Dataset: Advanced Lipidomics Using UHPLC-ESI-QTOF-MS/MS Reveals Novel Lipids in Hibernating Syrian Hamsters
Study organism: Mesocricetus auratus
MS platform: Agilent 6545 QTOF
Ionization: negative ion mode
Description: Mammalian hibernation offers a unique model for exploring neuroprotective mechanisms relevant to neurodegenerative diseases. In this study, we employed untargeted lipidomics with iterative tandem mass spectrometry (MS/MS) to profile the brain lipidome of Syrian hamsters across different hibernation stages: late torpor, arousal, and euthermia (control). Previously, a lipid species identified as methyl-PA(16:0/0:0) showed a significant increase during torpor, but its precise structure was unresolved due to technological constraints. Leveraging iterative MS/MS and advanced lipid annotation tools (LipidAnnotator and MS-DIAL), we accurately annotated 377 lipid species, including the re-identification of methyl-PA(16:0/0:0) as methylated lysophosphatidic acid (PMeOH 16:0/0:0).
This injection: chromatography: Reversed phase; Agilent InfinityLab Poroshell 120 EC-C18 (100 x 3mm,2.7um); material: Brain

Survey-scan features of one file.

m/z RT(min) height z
348.0137 13.53 4.5e2 -
183.1019 13.54 1.1e3 -
824.7688 13.54 7.3e2 1
792.7434 13.56 6.2e2 1
566.9987 13.56 4.5e2 -
549.5608 13.58 1.2e3 -
1090.9229 13.58 6.6e2 -
306.2177 13.58 5.7e2 -
611.2757 13.58 5.1e2 -
731.0043 13.58 4.7e2 -
115.9201 13.60 2.7e3 -
131.0342 13.60 5.8e2 -
983.9935 13.60 5.3e2 -
582.3688 13.60 5.1e2 -
331.0356 13.60 4.8e2 -
605.0284 13.61 5.5e2 -
470.3020 13.61 5.0e2 -
139.0054 13.61 4.3e2 -
142.0196 13.63 2.2e3 -
983.0161 13.63 1.4e3 -
905.8283 13.63 1.1e3 1
446.9654 13.63 4.5e2 -
938.9893 13.65 6.1e2 -
482.2976 13.67 7.8e2 -
120.9227 13.67 4.5e2 -
83.9305 13.68 7.3e2 -
84.0281 13.68 5.6e2 -
195.0248 13.70 4.3e2 -
366.2701 13.72 5.5e2 -
622.9836 13.72 4.5e2 -
157.0865 13.72 4.3e2 -
404.9701 13.72 4.3e2 -
890.8173 13.74 2.8e3 1
772.9994 13.74 6.1e2 -
893.7932 13.74 5.8e2 -
794.7592 13.76 1.8e3 1
447.2696 13.76 1.0e3 -
1053.8855 13.76 9.6e2 1
838.7863 13.76 8.1e2 1
93.0452 13.76 4.3e2 -
116.9722 13.79 2.3e3 -
503.2062 13.79 4.4e2 -
932.8748 13.81 5.1e2 1
965.9979 13.81 4.6e2 -
797.7347 13.81 4.4e2 -
237.0804 13.83 5.6e2 -
475.4056 13.83 4.8e2 -
401.0197 13.83 4.6e2 -
483.0217 13.84 1.7e3 -
563.5765 13.84 6.7e2 -
238.0737 13.84 4.3e2 -
551.0257 13.86 2.0e3 1
920.8633 13.86 7.6e2 1
242.1756 13.86 6.5e2 -
898.9620 13.86 5.4e2 -
623.5721 13.86 5.0e2 -
130.9434 13.86 4.5e2 -
892.8327 13.88 5.8e2 1
605.0313 13.88 5.2e2 -
413.0384 13.93 7.0e2 -
842.9567 13.93 4.4e2 -
263.0118 13.93 4.4e2 -
93.0342 13.95 6.2e2 -
808.7746 13.97 8.5e2 -
157.1226 13.97 5.7e2 -
1079.9763 13.97 5.0e2 -
120.0393 13.97 4.7e2 -
938.9978 13.98 4.6e2 -
341.1983 14.00 4.8e2 -
482.3152 14.02 4.8e2 -
852.8024 14.02 4.5e2 -
633.0187 14.04 1.3e3 -
80.9167 14.04 7.7e2 -
820.7750 14.04 7.2e2 1
461.3344 14.04 5.2e2 -
523.3678 14.04 4.4e2 -
348.0140 14.06 5.4e2 -
221.1542 14.06 4.5e2 -
773.0036 14.07 5.5e2 -
305.0563 14.07 4.9e2 -
809.7796 14.07 4.6e2 -
118.9694 14.09 9.7e2 -
839.0250 14.09 6.7e2 -
715.9724 14.09 4.7e2 -
933.8588 14.13 9.7e2 1
194.0811 14.13 6.1e2 -
327.1825 14.14 7.2e2 -
577.5921 14.14 4.5e2 -
906.8469 14.14 4.4e2 -
446.9711 14.14 4.3e2 -
605.0223 14.16 9.0e2 -
393.1708 14.16 7.8e2 -
389.9998 14.16 7.3e2 -
938.9873 14.16 5.6e2 -
860.9229 14.16 4.4e2 -
257.2387 14.18 1.6e3 -
983.9938 14.18 5.5e2 -
404.9688 14.18 4.9e2 -
373.2028 14.18 4.7e2 -
353.2022 14.20 6.9e2 -
918.8499 14.21 6.5e2 -
239.1279 14.21 4.6e2 -
118.0401 14.21 4.4e2 -
451.3284 14.23 4.4e2 -
822.7903 14.25 1.1e3 1
482.3207 14.25 7.6e2 -
396.3921 14.25 4.4e2 -
265.0075 14.27 1.2e3 -
99.0081 14.27 4.3e2 -
729.0267 14.28 9.0e2 -
699.4775 14.28 6.1e2 -
78.9191 14.28 4.3e2 -
341.2687 14.30 5.3e2 -
297.1521 14.32 2.6e3 -
948.8939 14.35 5.8e2 -
704.9869 14.35 4.7e2 -
282.9538 14.37 5.4e2 -
84.0279 14.37 4.7e2 -
852.9996 14.37 4.4e2 -
312.1713 14.39 1.9e3 -
920.8648 14.39 6.5e2 -
964.8911 14.39 5.5e2 -
127.0759 14.39 5.1e2 -
396.3923 14.44 4.6e2 -
485.0013 14.46 9.1e2 -
650.9782 14.48 1.0e3 -
1051.9446 14.48 4.6e2 -
938.9896 14.51 6.1e2 -
241.1798 14.51 4.6e2 -
983.0168 14.53 1.5e3 -
924.0069 14.53 5.3e2 -
340.2030 14.57 1.9e3 -
157.0862 14.57 4.3e2 -
387.2184 14.57 4.3e2 -
450.3305 14.58 1.1e3 -
537.0291 14.58 5.5e2 -
195.0246 14.58 4.5e2 -
338.2384 14.60 5.5e2 -
773.0002 14.62 5.6e2 -
341.1965 14.62 4.5e2 -
255.1957 14.62 4.4e2 -
96.9752 14.64 5.4e2 -
93.0452 14.64 4.6e2 -
488.9682 14.65 4.5e2 -
327.1818 14.67 7.1e2 -
934.8802 14.67 4.6e2 -
297.2426 14.71 1.4e3 -
341.2004 14.71 5.3e2 -
486.9728 14.72 1.1e3 -
896.9851 14.72 6.5e2 -
882.9823 14.72 5.6e2 -
662.9997 14.74 5.4e2 -
317.0199 14.74 5.2e2 -
309.1730 14.78 1.1e3 -
78.9188 14.78 5.1e2 -
83.0119 14.80 5.0e2 -
381.2325 14.81 4.7e2 -
345.0146 14.83 1.5e3 -
139.0063 14.87 5.9e2 -
889.6976 14.87 4.3e2 1
647.0274 14.88 1.5e3 -
778.5980 14.88 4.9e2 -
253.2163 14.90 6.5e2 -
828.9812 14.90 4.6e2 -
294.1803 14.94 5.3e2 -
758.0247 14.95 5.1e2 -
446.9634 14.95 4.6e2 -
503.2056 14.95 4.3e2 -
1019.9572 14.97 4.9e2 -
677.9954 14.97 4.3e2 -
304.0464 14.99 6.8e2 -
948.8941 14.99 5.0e2 1
537.0289 15.01 4.9e2 -
446.9707 15.01 4.7e2 -
936.9978 15.01 4.4e2 -
776.9623 15.02 5.0e2 -
118.0404 15.04 4.4e2 -
482.2966 15.06 5.5e2 -
173.0808 15.06 5.2e2 -
359.1865 15.06 5.1e2 -
224.0229 15.08 4.4e2 -
341.1982 15.09 5.5e2 -
1071.8936 15.11 1.1e3 1
1134.8913 15.11 6.7e2 1
93.0449 15.11 5.1e2 -
430.0164 15.11 4.6e2 -
102.9320 15.13 1.3e3 -
633.0220 15.17 1.0e3 -
306.2175 15.17 6.6e2 -
778.5901 15.17 4.5e2 -
565.0243 15.18 1.7e3 -
692.9685 15.18 7.4e2 -
605.0279 15.18 5.8e2 -
416.9890 15.18 4.9e2 -
676.9937 15.20 4.3e2 -
715.0182 15.22 7.9e2 -
523.0339 15.24 1.2e3 -
488.9689 15.25 5.8e2 -
143.0209 15.25 5.3e2 -
704.9857 15.25 4.5e2 -
540.9803 15.27 4.5e2 -
270.2515 15.29 5.0e2 -
236.0781 15.31 3.1e3 -
110.9751 15.31 4.8e2 -
746.9734 15.31 4.6e2 -
940.9541 15.32 5.1e2 -
338.2385 15.32 4.8e2 -
101.0603 15.32 4.5e2 -
441.0330 15.34 2.4e3 -
326.1867 15.34 2.0e3 -
773.0092 15.34 5.3e2 -
331.0356 15.34 5.1e2 -
537.0292 15.36 4.7e2 -
481.0282 15.36 4.4e2 -
446.9644 15.38 4.7e2 -
965.9973 15.38 4.6e2 -
121.0291 15.40 1.0e3 -
93.0452 15.41 4.4e2 -
790.9459 15.41 4.4e2 -
570.9725 15.43 4.3e2 -
501.2409 15.47 6.5e2 -
860.9265 15.47 4.7e2 -
868.0023 15.48 6.5e2 -
523.3678 15.48 4.5e2 -
424.4219 15.48 4.4e2 -
119.9462 15.50 5.6e2 -
509.0204 15.52 7.1e2 -
130.9432 15.52 5.5e2 -
551.0090 15.54 1.8e3 -
677.9967 15.54 5.1e2 -
381.2321 15.54 4.8e2 -
146.9652 15.55 1.3e3 -
95.9759 15.57 8.8e2 -
270.2514 15.57 4.4e2 -
313.1649 15.59 5.2e2 -
997.0116 15.62 1.1e3 -
842.0042 15.64 6.3e2 -
605.0205 15.66 7.9e2 -
131.0341 15.66 6.6e2 -
341.1992 15.66 5.7e2 -
359.1867 15.66 4.7e2 -
872.9444 15.66 4.6e2 -
1062.9702 15.66 4.6e2 -
976.9265 15.68 4.9e2 -
701.0342 15.69 4.7e2 -
446.9662 15.69 4.6e2 -
983.0166 15.75 1.3e3 -
387.2178 15.75 5.5e2 -
83.0115 15.75 5.4e2 -
282.9532 15.76 5.4e2 -
882.9797 15.76 5.1e2 -
306.9951 15.76 4.7e2 -
294.1805 15.76 4.4e2 -
582.3686 15.78 4.7e2 -
704.9848 15.78 4.4e2 -
120.0396 15.78 4.3e2 -
687.0225 15.82 6.3e2 -
495.0409 15.82 5.7e2 -
139.0046 15.82 4.6e2 -
470.0309 15.84 1.2e3 -
419.3012 15.85 4.9e2 -
207.0115 15.85 4.3e2 -
113.0221 15.87 1.1e3 -
758.9997 15.89 8.4e2 -
297.2789 15.89 7.7e2 -
1004.0255 15.89 6.4e2 -
143.0210 15.91 6.5e2 -
693.9707 15.91 5.6e2 -
503.2050 15.91 5.0e2 -
513.0206 15.91 4.6e2 -
382.3767 15.91 4.6e2 -
889.6976 15.92 5.3e2 -
701.0342 15.92 4.3e2 -
427.0178 15.94 1.5e3 -
169.0858 15.94 4.5e2 -
820.9073 15.96 4.5e2 -
461.3346 15.96 4.4e2 -
205.1592 15.98 6.5e2 -
605.0205 15.99 7.6e2 -
870.9642 15.99 4.6e2 -
872.9475 16.03 4.3e2 -
353.2028 16.05 7.1e2 -
101.0604 16.05 4.7e2 -
938.9900 16.07 5.8e2 -
263.0117 16.07 5.6e2 -
337.2042 16.08 5.9e2 -
213.1856 16.08 4.7e2 -
306.9957 16.08 4.7e2 -
157.0868 16.08 4.5e2 -
828.9774 16.10 5.3e2 -
355.2851 16.10 4.8e2 -
93.0453 16.10 4.7e2 -
306.0260 16.12 9.6e2 -
619.0325 16.12 5.9e2 -
806.9868 16.12 5.8e2 -
298.1557 16.14 7.1e2 -
773.0073 16.14 5.7e2 -
131.0343 16.14 5.4e2 -
117.0187 16.14 4.5e2 -
84.0281 16.15 4.8e2 -
567.0002 16.15 4.4e2 -
437.4353 16.17 4.8e2 -
446.9622 16.21 5.8e2 -
443.2577 16.21 5.3e2 -
327.1846 16.22 6.2e2 -
778.5887 16.22 4.8e2 -
924.0070 16.22 4.4e2 -
622.9830 16.24 5.7e2 -
83.0118 16.24 4.4e2 -
403.2636 16.26 8.2e2 -
317.0199 16.29 4.8e2 -
270.2513 16.29 4.6e2 -
731.0047 16.29 4.6e2 -
583.2442 16.33 4.8e2 -
195.0248 16.38 4.6e2 -
465.3069 16.38 4.3e2 -
595.9941 16.42 6.4e2 -
577.0423 16.43 4.7e2 -
294.1803 16.45 5.4e2 -
118.0406 16.45 5.2e2 -
633.0183 16.49 1.4e3 -
353.2026 16.49 5.9e2 -
687.0225 16.51 5.1e2 -
373.2020 16.52 5.3e2 -
127.0756 16.52 4.9e2 -
263.0118 16.52 4.6e2 -
701.0339 16.56 4.7e2 -
461.3338 16.58 4.7e2 -
381.2322 16.59 5.3e2 -
983.0186 16.61 1.3e3 -
402.9992 16.61 6.4e2 -
940.9492 16.61 5.4e2 -
700.4794 16.61 4.7e2 -
195.0247 16.61 4.4e2 -
895.0088 16.63 7.5e2 -
746.9749 16.63 4.8e2 -
338.2384 16.63 4.7e2 -
695.5456 16.65 4.7e2 -
816.9595 16.66 9.2e2 -
139.0049 16.66 4.6e2 -
446.9607 16.68 4.9e2 -
676.9951 16.70 4.7e2 -
860.9223 16.72 5.9e2 -
676.0247 16.73 9.4e2 -
528.9643 16.73 5.8e2 -
396.3922 16.75 5.7e2 -
982.9949 16.77 2.2e3 -
537.0292 16.77 4.9e2 -
605.0363 16.79 5.7e2 -
224.0230 16.80 4.6e2 -
540.9807 16.80 4.4e2 -
269.2118 16.84 9.8e2 -
1051.9438 16.84 5.1e2 -
253.0822 16.86 6.8e2 -
270.2514 16.86 5.0e2 -
419.2390 16.87 8.1e2 -
313.1659 16.87 6.7e2 -
611.2750 16.87 5.0e2 -
790.9455 16.87 4.7e2 -
444.9836 16.95 1.1e3 -
389.9997 16.95 6.5e2 -
457.2759 16.95 4.6e2 -
619.0325 16.96 5.8e2 -
353.2013 16.96 5.2e2 -
227.2007 16.98 1.4e3 -
183.0045 17.00 1.3e3 -
900.9433 17.00 6.5e2 -
101.0605 17.00 5.0e2 -
78.9187 17.00 4.4e2 -
341.1989 17.02 6.1e2 -
570.9723 17.02 4.6e2 -
171.1383 17.03 5.8e2 -
552.0317 17.03 4.4e2 -
872.9411 17.03 4.4e2 -
185.0812 17.07 6.1e2 -
773.0062 17.07 5.7e2 -
118.0412 17.07 5.0e2 -
120.0390 17.07 4.7e2 -
475.4059 17.07 4.4e2 -
319.0152 17.09 8.0e2 -
898.9621 17.09 6.5e2 -
882.9805 17.09 5.6e2 -
199.0061 17.09 4.8e2 -
200.9453 17.09 4.7e2 -
580.9960 17.09 4.3e2 -
317.0198 17.10 4.9e2 -
238.0740 17.10 4.6e2 -
774.9691 17.12 1.1e3 -
856.9735 17.12 9.3e2 -
852.9999 17.12 4.6e2 -
373.2022 17.16 5.3e2 -
397.2258 17.16 4.5e2 -
194.0810 17.16 4.3e2 -
701.0336 17.17 4.8e2 -
513.9907 17.21 8.5e2 -
232.1704 17.21 7.4e2 -
132.9227 17.23 1.6e3 -
388.0287 17.23 1.2e3 -
605.0285 17.23 5.1e2 -
225.9939 17.23 4.4e2 -
